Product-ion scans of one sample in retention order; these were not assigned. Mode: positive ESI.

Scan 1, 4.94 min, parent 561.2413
    261.144; 22
    280.912; 29
    319.010; 22
    370.892; 25
    388.881; 28
    416.098; 22
    431.192; 21
    459.812; 21
    481.904; 21
    498.476; 67
    540.746; 21
    554.280; 23
    559.161; 45
    561.238; 100

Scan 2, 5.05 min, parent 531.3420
    120.054; 13
    229.151; 15
    244.159; 17
    328.657; 14
    339.224; 19
    351.185; 13
    368.926; 14
    380.853; 14
    384.093; 13
    456.827; 16
    481.219; 13
    506.797; 15
    508.106; 13
    531.341; 100

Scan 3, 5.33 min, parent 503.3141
    145.814; 3
    167.001; 3
    212.917; 3
    233.074; 3
    244.068; 4
    244.163; 100
    245.167; 29
    246.169; 8
    259.184; 5
    260.158; 47
    261.159; 9
    339.217; 3
    351.352; 3
    396.169; 3

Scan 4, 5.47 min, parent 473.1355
    109.103; 14
    177.086; 15
    200.200; 14
    212.914; 21
    313.869; 15
    367.868; 16
    369.851; 16
    392.808; 19
    396.847; 19
    396.878; 17
    409.167; 76
    410.167; 35
    448.853; 15
    473.135; 100

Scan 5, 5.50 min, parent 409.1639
    224.914; 16
    225.852; 15
    274.887; 15
    292.894; 17
    317.841; 16
    321.207; 36
    322.206; 25
    339.211; 53
    340.214; 29
    341.207; 17
    357.225; 29
    363.115; 16
    370.872; 47
    409.164; 100

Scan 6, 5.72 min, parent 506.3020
    210.073; 23
    211.076; 3
    212.089; 11
    213.090; 3
    236.089; 8
    250.105; 5
    277.211; 6
    295.219; 5
    313.143; 3
    449.231; 20
    450.238; 6
    491.278; 8
    492.283; 4
    506.302; 100

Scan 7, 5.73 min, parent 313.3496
    146.057; 7
    183.064; 9
    185.063; 11
    188.066; 12
    189.077; 8
    201.076; 10
    219.082; 7
    229.164; 8
    237.098; 8
    276.898; 12
    294.911; 11
    296.323; 100
    296.907; 8
    297.325; 21

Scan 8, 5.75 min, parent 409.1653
    109.871; 9
    238.053; 9
    256.882; 12
    274.881; 9
    298.212; 9
    308.141; 11
    321.199; 19
    323.215; 9
    339.213; 43
    340.220; 15
    352.867; 20
    357.220; 9
    370.869; 11
    409.165; 100

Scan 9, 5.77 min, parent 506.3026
    182.080; 5
    210.072; 25
    211.083; 5
    212.088; 17
    236.089; 5
    250.104; 10
    295.220; 10
    296.219; 6
    313.142; 9
    363.192; 5
    449.231; 11
    450.238; 10
    491.286; 9
    506.300; 100

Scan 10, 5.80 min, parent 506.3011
    210.074; 49
    211.080; 36
    212.087; 45
    213.093; 23
    277.212; 22
    324.867; 22
    331.124; 24
    339.210; 21
    342.871; 20
    350.860; 21
    376.842; 19
    390.855; 20
    449.229; 23
    506.305; 100

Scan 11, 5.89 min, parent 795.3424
    107.031; 14
    209.771; 13
    244.117; 13
    270.169; 12
    280.269; 13
    293.195; 13
    326.291; 14
    331.124; 12
    366.317; 14
    409.167; 100
    409.310; 14
    410.171; 39
    645.202; 13
    795.342; 13

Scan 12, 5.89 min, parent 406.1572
    131.164; 18
    220.135; 18
    223.923; 21
    254.057; 18
    281.035; 20
    287.180; 18
    321.201; 85
    327.248; 18
    331.123; 57
    339.211; 100
    340.213; 26
    357.220; 26
    382.835; 23
    387.183; 32

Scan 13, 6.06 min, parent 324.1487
    107.084; 10
    111.075; 9
    130.095; 11
    199.018; 100
    200.022; 18
    211.952; 10
    213.062; 12
    221.077; 9
    233.891; 10
    241.036; 9
    242.059; 10
    250.081; 9
    281.062; 10
    289.887; 12

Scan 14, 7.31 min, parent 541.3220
    187.052; 9
    211.075; 4
    211.124; 14
    225.139; 10
    270.273; 4
    357.180; 16
    371.193; 12
    395.264; 33
    395.476; 8
    396.267; 8
    451.481; 5
    538.328; 5
    539.366; 5
    541.321; 100

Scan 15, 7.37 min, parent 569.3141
    62.984; 7
    152.032; 6
    211.052; 15
    211.121; 18
    219.014; 7
    229.061; 11
    245.025; 10
    286.170; 8
    381.249; 22
    399.186; 37
    400.190; 10
    435.179; 6
    476.036; 7
    569.314; 100

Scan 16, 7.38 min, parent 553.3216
    169.041; 5
    187.053; 3
    199.127; 3
    211.123; 21
    212.127; 4
    237.138; 4
    357.179; 38
    358.182; 7
    359.181; 4
    383.188; 4
    407.266; 30
    408.269; 14
    409.276; 5
    553.320; 100

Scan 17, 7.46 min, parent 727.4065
    111.039; 6
    315.096; 9
    334.117; 3
    435.291; 11
    436.302; 5
    503.222; 5
    516.768; 4
    531.264; 6
    532.268; 4
    547.236; 4
    581.355; 6
    582.353; 5
    586.210; 4
    727.406; 100

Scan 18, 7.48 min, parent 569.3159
    151.033; 7
    198.897; 6
    211.053; 22
    211.124; 20
    229.069; 13
    251.079; 6
    286.173; 12
    287.117; 7
    299.185; 7
    309.270; 14
    343.176; 6
    381.253; 30
    399.189; 38
    569.318; 100

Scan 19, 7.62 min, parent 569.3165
    185.008; 31
    200.998; 25
    211.052; 35
    245.028; 26
    273.128; 35
    329.085; 39
    341.163; 27
    381.251; 48
    382.254; 25
    399.197; 44
    449.211; 25
    495.252; 27
    567.340; 27
    569.315; 100

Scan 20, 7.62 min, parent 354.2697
    97.060; 7
    159.065; 6
    172.073; 11
    185.042; 7
    186.086; 7
    224.983; 6
    228.127; 11
    237.112; 7
    255.120; 9
    267.155; 7
    271.193; 8
    273.131; 8
    303.193; 7
    354.270; 100

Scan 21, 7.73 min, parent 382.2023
    129.050; 8
    173.059; 8
    195.067; 15
    203.022; 8
    237.106; 11
    239.227; 8
    251.042; 13
    255.122; 20
    273.020; 100
    291.905; 8
    308.211; 8
    317.102; 9
    330.882; 10
    379.271; 9

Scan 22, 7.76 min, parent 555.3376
    169.042; 26
    171.063; 16
    211.126; 54
    239.149; 12
    272.194; 12
    357.178; 32
    358.178; 11
    385.212; 29
    409.282; 44
    410.287; 17
    411.197; 13
    535.308; 10
    553.330; 13
    555.338; 100

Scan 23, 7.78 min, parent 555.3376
    187.051; 15
    211.127; 26
    228.148; 8
    239.156; 8
    240.934; 8
    270.182; 15
    357.175; 31
    385.204; 14
    409.282; 31
    410.283; 12
    411.205; 12
    537.335; 14
    538.337; 11
    555.339; 100

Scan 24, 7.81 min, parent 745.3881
    245.024; 37
    287.110; 15
    341.146; 20
    373.336; 14
    402.214; 14
    415.205; 32
    419.183; 22
    437.187; 36
    537.199; 16
    545.259; 14
    565.236; 55
    566.242; 22
    743.398; 19
    745.389; 100

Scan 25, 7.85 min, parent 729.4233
    231.135; 10
    293.127; 11
    315.086; 14
    394.173; 10
    398.255; 10
    399.243; 10
    433.347; 10
    437.318; 13
    463.286; 10
    531.267; 17
    543.237; 10
    585.695; 11
    727.398; 10
    729.426; 100

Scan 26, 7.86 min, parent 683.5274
    350.249; 12
    350.754; 3
    351.252; 3
    353.258; 100
    354.261; 24
    355.263; 4
    369.215; 2

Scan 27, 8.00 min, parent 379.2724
    46.903; 36
    181.052; 45
    213.229; 36
    272.889; 38
    274.891; 41
    291.101; 39
    293.168; 44
    310.363; 37
    311.184; 100
    312.187; 55
    318.883; 41
    321.195; 38
    322.880; 38
    339.210; 61

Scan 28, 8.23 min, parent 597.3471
    98.984; 10
    203.070; 10
    211.053; 19
    379.236; 13
    399.190; 23
    400.193; 17
    400.321; 10
    410.287; 12
    427.219; 13
    451.232; 11
    455.217; 14
    561.322; 12
    580.353; 21
    597.344; 100

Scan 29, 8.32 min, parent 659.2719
    210.189; 11
    321.028; 11
    347.130; 15
    401.026; 9
    439.075; 8
    482.542; 11
    497.774; 9
    498.808; 10
    503.261; 8
    560.752; 9
    584.304; 9
    598.000; 10
    612.100; 9
    659.272; 100

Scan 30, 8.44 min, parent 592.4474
    279.208; 7
    295.186; 69
    296.191; 28
    297.185; 9
    297.219; 8
    313.198; 100
    314.201; 10
    331.207; 99
    332.209; 15
    339.066; 9
    387.241; 7
    451.195; 14
    466.200; 7
    577.526; 7

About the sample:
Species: Pseudomonas aeruginosa
Mass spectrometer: maXis
Extract: crude extract
Strain: clinical isolate
Method: maXis
Dataset: Pseudomonas aeruginosa clinic isolates crude extraction Dataset
